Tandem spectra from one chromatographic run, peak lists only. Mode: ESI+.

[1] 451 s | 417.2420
"71.0493","14"; "119.0883","9"; "121.0997","9"; "125.0965","36"
"127.1113","31"; "133.1006","22"; "143.1062","100"; "145.1017","19"
"147.1152","9"; "219.1712","14"

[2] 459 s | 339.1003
"69.0328","3"; "81.0326","3"; "85.0266","3"; "97.0285","6"
"117.0357","3"; "145.0291","31"; "146.0272","3"; "149.0581","4"
"177.0544","100"; "178.0571","15"

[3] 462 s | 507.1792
"145.0266","4"; "177.0546","100"; "178.0568","10"; "179.0644","2"
"195.0683","4"; "339.1100","25"; "340.1118","4"

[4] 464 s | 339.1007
"69.0319","3"; "97.0289","8"; "117.0341","5"; "145.0287","27"
"146.0302","5"; "149.0591","3"; "177.0552","100"; "178.0565","11"

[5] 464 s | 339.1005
"69.0333","2"; "85.0319","2"; "97.0292","8"; "117.0332","3"
"145.0286","33"; "146.0310","3"; "149.0611","3"; "177.0551","100"
"178.0575","14"

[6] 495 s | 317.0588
"109.1347","13"; "119.0710","14"; "153.0027","16"; "274.0371","14"
"274.0878","16"; "302.0419","100"; "303.0389","43"

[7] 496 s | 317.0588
"121.0646","10"; "135.1146","6"; "151.0524","6"; "274.0450","19"
"275.0488","6"; "298.3592","7"; "302.0427","100"; "303.0530","14"

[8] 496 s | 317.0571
"79.0593","4"; "145.0942","3"; "161.1144","5"; "177.0941","4"
"274.0427","15"; "302.0420","100"; "303.0458","16"

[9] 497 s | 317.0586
"153.0259","3"; "173.1454","2"; "274.0441","12"; "302.0420","100"
"302.1894","3"; "303.0445","15"; "303.0882","7"; "304.0435","2"

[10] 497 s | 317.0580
"121.0584","2"; "153.0181","3"; "274.0458","10"; "275.0530","4"
"287.0507","3"; "302.0414","100"; "303.0464","14"; "304.0471","4"
"315.0414","2"

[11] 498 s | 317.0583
"274.0489","11"; "287.0535","5"; "288.0576","2"; "302.0431","100"
"303.0474","23"; "304.0442","4"

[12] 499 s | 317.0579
"274.0477","11"; "275.0495","3"; "302.0420","100"; "303.0457","19"
"304.0671","2"

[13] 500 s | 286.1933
"83.0482","28"; "83.0905","22"; "101.0595","100"; "107.0864","37"
"123.1150","98"; "129.0551","32"; "147.1144","22"; "153.0165","25"
"159.1288","33"; "191.1427","24"

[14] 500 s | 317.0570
"272.0308","2"; "274.0466","13"; "275.0540","3"; "302.0424","100"
"303.0465","12"

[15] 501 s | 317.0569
"151.1085","2"; "153.0198","3"; "260.9979","2"; "274.0505","18"
"275.0504","3"; "288.0482","3"; "302.0421","100"; "302.1452","3"
"303.0459","28"; "304.0606","4"

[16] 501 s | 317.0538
"227.1090","3"; "273.0526","3"; "274.0474","8"; "274.1747","2"
"275.0492","4"; "288.0660","4"; "302.0428","100"; "302.1595","3"
"303.0449","17"; "304.0450","4"

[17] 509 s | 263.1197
"83.0442","7"; "91.0530","16"; "95.0127","100"; "96.0173","12"
"105.0726","11"; "119.0865","9"; "131.1036","7"; "147.0839","7"
"175.1093","10"; "203.0651","8"

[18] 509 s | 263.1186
"81.0702","9"; "91.0528","12"; "95.0126","100"; "109.0990","10"
"135.0782","7"; "143.0828","9"; "147.0791","7"; "147.1037","8"
"175.1135","8"; "205.0912","8"

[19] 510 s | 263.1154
"83.0485","7"; "95.0132","100"; "96.0181","9"; "105.0666","14"
"107.0885","6"; "145.1012","6"; "147.0810","12"; "157.0995","7"
"175.0781","7"; "203.0994","6"

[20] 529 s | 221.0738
"67.0569","8"; "91.0525","11"; "93.0705","11"; "95.0136","100"
"96.0176","7"; "105.0673","19"; "119.0856","21"; "121.1026","7"
"159.1184","9"; "203.0710","23"

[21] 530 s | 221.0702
"79.0546","7"; "81.0702","7"; "93.0687","7"; "95.0128","100"
"119.0847","19"; "129.0702","10"; "131.0819","8"; "159.1047","7"
"203.0721","29"; "203.1822","8"

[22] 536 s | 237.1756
"69.0331","100"; "93.0699","76"; "95.0873","29"; "105.0672","22"
"107.0844","46"; "109.1007","52"; "111.0802","24"; "133.1012","23"
"135.0818","35"; "135.1163","76"

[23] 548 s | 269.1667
"81.0662","20"; "83.0484","39"; "101.0606","100"; "107.0846","21"
"123.1179","47"; "124.1182","15"; "129.0530","16"; "147.1152","15"
"159.1180","14"; "191.1407","18"

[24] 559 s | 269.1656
"83.0539","31"; "93.0705","32"; "99.0430","32"; "101.0572","100"
"105.0763","31"; "107.0834","31"; "107.1044","45"; "123.1134","37"
"133.0971","40"; "149.1283","40"

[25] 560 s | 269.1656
"83.0471","46"; "99.0479","26"; "101.0595","100"; "107.0833","60"
"123.1184","31"; "127.0728","29"; "129.0886","27"; "145.1019","27"
"153.0159","47"; "191.1426","27"

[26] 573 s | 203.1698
"69.0682","10"; "91.0538","55"; "93.0695","25"; "95.0850","33"
"105.0683","100"; "119.0868","39"; "121.1013","12"; "131.0858","12"
"133.0989","26"; "147.1168","53"

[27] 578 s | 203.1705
"67.0548","26"; "81.0695","34"; "95.0851","31"; "105.0707","96"
"109.1017","35"; "119.0866","100"; "123.1164","30"; "133.0997","31"
"145.1011","32"; "147.1181","55"

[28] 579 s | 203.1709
"67.0543","26"; "81.0698","43"; "95.0857","26"; "105.0702","83"
"107.0852","28"; "109.1020","29"; "119.0859","100"; "123.1170","25"
"133.1002","31"; "147.1160","67"

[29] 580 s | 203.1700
"67.0538","25"; "81.0701","44"; "93.0688","29"; "95.0850","29"
"105.0699","100"; "109.1013","41"; "119.0856","91"; "133.1010","27"
"145.0976","25"; "147.1161","53"

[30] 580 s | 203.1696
"79.0538","27"; "81.0712","36"; "91.0537","41"; "93.0676","28"
"95.0848","31"; "105.0691","100"; "109.1003","53"; "119.0852","91"
"133.1030","27"; "147.1158","54"

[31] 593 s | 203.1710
"67.0546","17"; "81.0716","15"; "91.0564","25"; "93.0688","16"
"95.0849","20"; "105.0691","100"; "107.0868","17"; "119.0861","54"
"133.1012","27"; "147.1171","46"

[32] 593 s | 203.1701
"79.0547","16"; "91.0534","27"; "93.0689","28"; "95.0857","45"
"105.0693","100"; "107.0840","22"; "119.0843","81"; "133.1030","23"
"145.0976","15"; "147.1176","60"

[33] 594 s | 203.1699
"79.0536","20"; "81.0712","25"; "91.0557","23"; "93.0696","26"
"95.0861","37"; "105.0696","100"; "117.0705","17"; "119.0848","78"
"133.1011","46"; "147.1156","36"

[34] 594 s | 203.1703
"81.0696","26"; "91.0557","38"; "93.0685","30"; "95.0846","34"
"105.0696","100"; "119.0844","79"; "121.0982","17"; "133.1027","28"
"145.1036","17"; "147.1163","56"

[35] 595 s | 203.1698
"81.0708","24"; "91.0544","22"; "93.0711","22"; "95.0860","44"
"105.0698","100"; "107.0837","25"; "109.1002","15"; "119.0857","57"
"133.0995","37"; "147.1185","37"

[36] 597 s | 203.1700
"67.0544","23"; "81.0716","23"; "91.0542","35"; "93.0698","28"
"95.0854","57"; "105.0693","100"; "107.0852","23"; "119.0852","67"
"133.1016","35"; "147.1164","71"

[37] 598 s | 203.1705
"67.0541","22"; "81.0698","23"; "91.0549","31"; "93.0695","25"
"95.0855","51"; "105.0705","100"; "107.0853","29"; "119.0855","54"
"133.1007","34"; "147.1172","58"

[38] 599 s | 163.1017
"77.0389","5"; "79.0540","15"; "91.0540","12"; "93.0711","3"
"104.0581","3"; "107.0491","100"; "108.0509","5"; "115.0539","4"
"131.0827","4"

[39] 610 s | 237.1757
"97.0637","32"; "107.0851","12"; "109.1012","17"; "111.0807","36"
"147.1178","16"; "163.1131","18"; "189.1273","26"; "204.1501","66"
"219.1736","100"; "220.1802","13"

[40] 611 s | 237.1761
"97.0649","29"; "105.0700","15"; "109.1005","17"; "111.0812","57"
"147.1199","26"; "163.1111","20"; "189.1277","41"; "204.1514","78"
"219.1737","100"; "220.1763","17"

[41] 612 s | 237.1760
"97.0650","20"; "111.0804","47"; "135.0797","11"; "147.1176","13"
"163.1105","14"; "189.1256","37"; "204.1501","72"; "205.1524","11"
"219.1737","100"; "220.1778","21"

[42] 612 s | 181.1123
"79.0548","28"; "91.0534","36"; "93.0696","70"; "95.0833","35"
"105.0713","30"; "107.0848","100"; "121.1028","41"; "135.1180","50"
"145.1003","25"; "163.1106","22"

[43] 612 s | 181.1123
"77.0382","25"; "79.0536","35"; "91.0554","37"; "93.0696","76"
"95.0866","28"; "105.0688","31"; "107.0863","100"; "121.1002","65"
"135.1179","52"; "145.1015","23"

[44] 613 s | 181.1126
"79.0537","56"; "91.0536","30"; "93.0701","100"; "95.0854","28"
"105.0697","32"; "107.0848","93"; "121.1013","53"; "135.1169","58"
"145.0995","41"; "163.1117","38"

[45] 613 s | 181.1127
"77.0377","23"; "79.0534","39"; "91.0546","34"; "93.0713","98"
"95.0881","27"; "105.0697","35"; "107.0855","100"; "121.1012","41"
"135.1179","68"; "163.1148","31"

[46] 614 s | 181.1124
"79.0546","28"; "91.0547","34"; "93.0693","65"; "95.0856","29"
"105.0706","24"; "107.0856","100"; "121.1021","29"; "135.1158","47"
"145.0996","25"; "163.1137","24"

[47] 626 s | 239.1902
"93.0697","54"; "95.0849","100"; "105.0704","50"; "109.1015","56"
"119.0855","73"; "121.1006","47"; "133.1017","52"; "137.0962","67"
"147.1147","82"; "151.1112","92"

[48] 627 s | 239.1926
"81.0688","42"; "93.0705","43"; "95.0858","98"; "105.0697","50"
"107.0848","69"; "109.1000","77"; "137.0959","80"; "147.1157","71"
"151.1113","100"; "165.1264","45"

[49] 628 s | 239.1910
"95.0853","59"; "105.0698","38"; "107.0866","46"; "109.1017","77"
"119.0849","40"; "137.0957","77"; "147.1169","60"; "151.1112","100"
"165.1256","43"; "203.1791","40"

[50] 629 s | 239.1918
"81.0695","53"; "95.0849","74"; "105.0697","47"; "109.0648","45"
"109.1010","86"; "119.0841","42"; "137.0966","65"; "147.1172","60"
"151.1113","100"; "165.1269","55"

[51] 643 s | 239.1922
"93.0701","25"; "95.0857","37"; "105.0684","46"; "107.0853","57"
"109.1014","100"; "119.0856","28"; "121.1002","44"; "123.1167","37"
"147.1155","31"; "149.1333","90"

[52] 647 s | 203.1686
"67.0549","32"; "81.0697","34"; "91.0540","50"; "93.0695","42"
"95.0845","50"; "105.0705","100"; "107.0847","31"; "119.0856","71"
"133.0994","36"; "147.1165","66"

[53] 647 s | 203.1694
"67.0530","23"; "81.0706","36"; "91.0538","34"; "93.0700","35"
"95.0839","32"; "105.0693","100"; "107.0863","23"; "119.0866","64"
"133.1006","38"; "147.1178","62"

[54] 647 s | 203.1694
"91.0539","28"; "93.0695","35"; "95.0860","41"; "105.0698","100"
"107.0850","25"; "109.1015","22"; "119.0855","69"; "133.1011","27"
"145.1029","29"; "147.1150","56"

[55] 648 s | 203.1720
"81.0695","21"; "91.0530","41"; "93.0710","25"; "95.0846","36"
"105.0694","100"; "107.0874","28"; "109.1020","26"; "119.0859","74"
"133.1007","40"; "147.1174","61"

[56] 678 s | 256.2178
"105.0694","10"; "107.0838","23"; "109.0985","17"; "119.0846","8"
"121.1023","9"; "131.0844","11"; "147.1196","10"; "149.1322","100"
"150.1340","13"; "203.1796","33"

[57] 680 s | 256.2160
"95.0902","8"; "107.0842","18"; "121.1001","15"; "133.1004","10"
"147.1125","8"; "149.1323","100"; "150.1354","10"; "161.1311","11"
"203.1791","22"; "204.1762","11"

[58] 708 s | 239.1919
"81.0689","32"; "93.0696","50"; "95.0848","37"; "105.0699","42"
"107.0841","100"; "109.1004","62"; "119.0858","44"; "121.1012","30"
"147.1162","43"; "163.1496","34"

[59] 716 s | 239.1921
"81.0714","26"; "93.0703","35"; "95.0849","37"; "105.0699","62"
"107.0855","100"; "109.1002","51"; "119.0840","33"; "121.0995","36"
"147.1154","65"; "163.1473","54"

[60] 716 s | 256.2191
"81.0694","41"; "95.0850","45"; "105.0686","60"; "107.0863","100"
"109.0993","49"; "119.0855","45"; "121.1016","35"; "147.1173","49"
"163.1463","63"; "203.1787","42"

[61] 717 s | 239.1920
"93.0701","36"; "95.0844","51"; "105.0697","75"; "107.0852","100"
"109.1003","52"; "119.0864","34"; "121.1011","28"; "147.1156","73"
"163.1490","40"; "203.1794","28"

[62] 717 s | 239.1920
"81.0693","29"; "93.0692","31"; "95.0851","33"; "105.0692","71"
"107.0859","100"; "109.1014","43"; "119.0841","38"; "147.1160","66"
"163.1496","31"; "203.1761","25"

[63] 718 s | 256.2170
"81.0709","45"; "95.0844","50"; "105.0689","62"; "107.0852","100"
"109.1003","46"; "119.0860","31"; "121.1004","40"; "147.1152","65"
"163.1482","57"; "203.1784","54"

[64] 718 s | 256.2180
"81.0701","30"; "93.0700","44"; "95.0865","39"; "105.0703","47"
"107.0854","100"; "109.1013","43"; "121.1005","36"; "147.1163","57"
"163.1488","64"; "203.1781","43"

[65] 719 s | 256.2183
"81.0688","48"; "93.0691","45"; "95.0845","44"; "105.0696","64"
"107.0860","100"; "109.1019","40"; "121.1000","44"; "147.1168","72"
"163.1484","59"; "203.1797","44"

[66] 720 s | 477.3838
"81.0674","7"; "147.1154","16"; "161.1317","36"; "163.1475","22"
"164.1476","7"; "203.1779","100"; "204.1820","22"; "221.1904","83"
"222.1961","12"; "239.2030","9"

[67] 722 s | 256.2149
"81.0696","47"; "93.0705","62"; "105.0698","81"; "107.0852","100"
"109.1013","42"; "121.1002","43"; "135.1149","37"; "147.1171","66"
"163.1477","72"; "203.1755","67"

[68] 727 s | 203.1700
"81.0682","23"; "91.0529","30"; "93.0692","38"; "95.0860","31"
"105.0702","80"; "109.1022","24"; "119.0858","100"; "133.1021","29"
"145.0998","43"; "147.1162","46"

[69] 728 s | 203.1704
"81.0695","36"; "91.0545","32"; "95.0852","21"; "105.0708","89"
"107.0873","23"; "119.0849","100"; "121.1003","26"; "133.1008","24"
"145.1023","21"; "147.1178","44"

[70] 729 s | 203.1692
"81.0697","24"; "91.0550","29"; "93.0692","22"; "95.0854","24"
"105.0696","100"; "109.1018","23"; "119.0856","84"; "121.0981","26"
"133.0998","25"; "147.1164","49"

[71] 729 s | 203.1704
"81.0685","26"; "95.0863","33"; "105.0688","100"; "107.0853","29"
"109.1002","30"; "119.0845","92"; "121.1004","30"; "133.1018","25"
"145.0995","28"; "147.1158","67"

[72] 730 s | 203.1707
"81.0675","21"; "91.0547","35"; "93.0687","20"; "95.0871","24"
"105.0700","100"; "107.0856","19"; "119.0859","98"; "121.0989","24"
"145.1025","23"; "147.1160","50"

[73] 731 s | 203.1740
"67.0533","27"; "91.0539","41"; "93.0719","20"; "105.0697","100"
"109.1018","25"; "119.0847","100"; "121.0984","23"; "133.1013","53"
"145.1010","26"; "147.1150","64"

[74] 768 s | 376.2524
"119.1004","3"; "209.1247","4"; "218.1549","5"; "219.1213","4"
"292.1948","9"; "293.1881","5"; "302.1834","15"; "303.1919","3"
"376.2552","100"

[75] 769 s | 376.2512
"209.1272","36"; "218.1304","16"; "275.1701","27"; "292.1978","100"
"293.1910","65"; "302.1809","67"; "303.1995","31"; "358.2425","27"

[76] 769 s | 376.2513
"209.1254","45"; "210.1244","15"; "219.1148","16"; "275.1785","20"
"292.2050","69"; "293.1850","67"; "293.2385","22"; "302.1854","100"
"303.1914","23"; "358.2439","20"

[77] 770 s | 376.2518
"126.0535","10"; "209.1315","47"; "210.1277","12"; "275.1762","21"
"292.2006","60"; "293.1895","88"; "294.1959","13"; "302.1866","100"
"303.1924","23"; "358.2451","18"

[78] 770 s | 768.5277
"194.8279","4"; "376.2603","100"; "377.2668","25"; "378.2471","5"
"392.7414","4"; "393.2863","83"; "394.2861","24"; "394.3620","4"
"395.3443","5"; "626.4399","4"

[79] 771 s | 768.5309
"117.0551","2"; "376.2574","100"; "376.3815","3"; "377.2664","26"
"377.3376","6"; "378.2651","3"; "393.2856","66"; "393.4619","3"
"394.2884","22"; "395.2815","4"

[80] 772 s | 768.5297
"376.2599","100"; "377.2650","27"; "377.3329","5"; "378.2686","3"
"393.2850","73"; "394.2848","22"; "395.2892","3"

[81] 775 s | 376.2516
"208.1432","8"; "209.1288","30"; "218.1311","7"; "274.1910","7"
"275.1739","10"; "292.2037","69"; "293.1848","66"; "302.1853","100"
"303.1852","20"; "358.2560","17"

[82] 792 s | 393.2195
"95.0480","9"; "133.1011","7"; "135.1148","6"; "175.1496","6"
"191.1406","13"; "201.1308","15"; "219.1374","24"; "297.1711","11"
"376.2577","100"; "377.2597","27"

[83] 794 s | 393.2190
"95.0499","31"; "119.0825","17"; "133.1009","29"; "175.1458","21"
"191.1424","34"; "201.1271","30"; "219.1387","35"; "297.1764","35"
"376.2593","100"; "377.2625","17"

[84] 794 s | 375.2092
"67.0548","17"; "83.0487","71"; "95.0491","100"; "95.0863","11"
"123.1117","10"; "173.1279","13"; "191.1468","15"; "201.1287","50"
"293.1903","11"; "315.1911","25"

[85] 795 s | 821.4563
"113.1000","14"; "175.1487","13"; "297.1765","51"; "309.1755","20"
"315.1954","24"; "333.2064","19"; "357.2063","17"; "375.2159","100"
"376.2195","25"; "393.2292","52"

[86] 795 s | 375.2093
"67.0537","21"; "83.0490","66"; "95.0485","100"; "95.0826","14"
"113.0957","12"; "175.1510","11"; "191.1427","27"; "201.1275","71"
"297.1865","12"; "315.1956","29"

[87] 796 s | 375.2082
"67.0543","12"; "83.0486","60"; "95.0489","100"; "95.0855","13"
"175.1442","11"; "191.1428","11"; "201.1278","47"; "202.1340","10"
"297.1794","12"; "315.1996","33"

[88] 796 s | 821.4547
"113.0961","26"; "297.1769","58"; "309.1688","23"; "315.1920","32"
"333.2001","15"; "357.2018","26"; "375.2184","100"; "376.2133","23"
"393.2249","54"; "394.2305","18"

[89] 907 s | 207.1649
"69.0697","14"; "79.0521","13"; "81.0689","19"; "83.0504","18"
"93.0685","17"; "95.0850","22"; "105.0713","14"; "123.0795","100"
"133.0991","13"; "147.1181","14"

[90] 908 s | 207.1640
"69.0697","32"; "81.0713","29"; "83.0497","37"; "91.0537","17"
"93.0704","23"; "95.0847","25"; "105.0727","22"; "109.0657","29"
"123.0798","100"; "133.0976","21"

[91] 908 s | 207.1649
"81.0693","26"; "83.0483","32"; "91.0533","19"; "93.0706","16"
"95.0867","18"; "105.0718","19"; "123.0797","100"; "133.0971","17"
"147.1163","16"; "151.1118","15"

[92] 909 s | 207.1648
"69.0697","19"; "81.0681","23"; "83.0485","29"; "93.0694","16"
"95.0855","34"; "105.0704","17"; "109.0640","12"; "123.0798","100"
"133.0976","14"; "147.1157","13"

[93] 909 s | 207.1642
"69.0690","21"; "81.0689","26"; "83.0494","35"; "91.0548","17"
"93.0697","23"; "95.0848","34"; "105.0685","33"; "107.0835","16"
"109.0640","14"; "123.0799","100"

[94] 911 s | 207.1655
"69.0702","22"; "81.0696","18"; "83.0487","27"; "91.0547","14"
"93.0696","18"; "95.0834","22"; "105.0706","23"; "109.0628","14"
"123.0798","100"; "147.1154","15"

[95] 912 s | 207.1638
"69.0694","29"; "79.0544","20"; "81.0706","14"; "83.0474","21"
"91.0557","17"; "95.0858","20"; "105.0715","23"; "107.0864","18"
"123.0811","100"; "133.1005","16"

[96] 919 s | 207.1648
"81.0694","15"; "83.0479","20"; "91.0527","16"; "95.0854","27"
"107.0858","13"; "109.0661","15"; "123.0802","100"; "124.0852","9"
"147.1169","11"; "151.1153","10"

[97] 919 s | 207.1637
"81.0693","13"; "83.0503","19"; "93.0685","16"; "95.0849","25"
"105.0688","12"; "109.0645","13"; "119.0847","13"; "123.0800","100"
"133.1000","11"; "147.1184","10"

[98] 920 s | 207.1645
"67.0544","9"; "69.0705","14"; "81.0716","16"; "83.0505","22"
"91.0536","11"; "95.0836","15"; "105.0693","20"; "109.0610","10"
"123.0803","100"; "133.1014","12"

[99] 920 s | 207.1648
"83.0487","14"; "91.0555","14"; "93.0690","12"; "95.0858","32"
"105.0714","12"; "107.0858","13"; "109.0637","11"; "109.1003","11"
"123.0792","100"; "133.1028","11"

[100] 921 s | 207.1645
"67.0548","11"; "69.0711","12"; "81.0682","14"; "83.0513","23"
"93.0731","12"; "95.0869","19"; "105.0701","19"; "107.0849","19"
"109.0657","11"; "123.0801","100"

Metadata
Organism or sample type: Eremophila compressa
Acquired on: micrOTOF-Q II
Sample: setting: southwestern temperate; material: leaf extract; phylogenetic clade: h
Title: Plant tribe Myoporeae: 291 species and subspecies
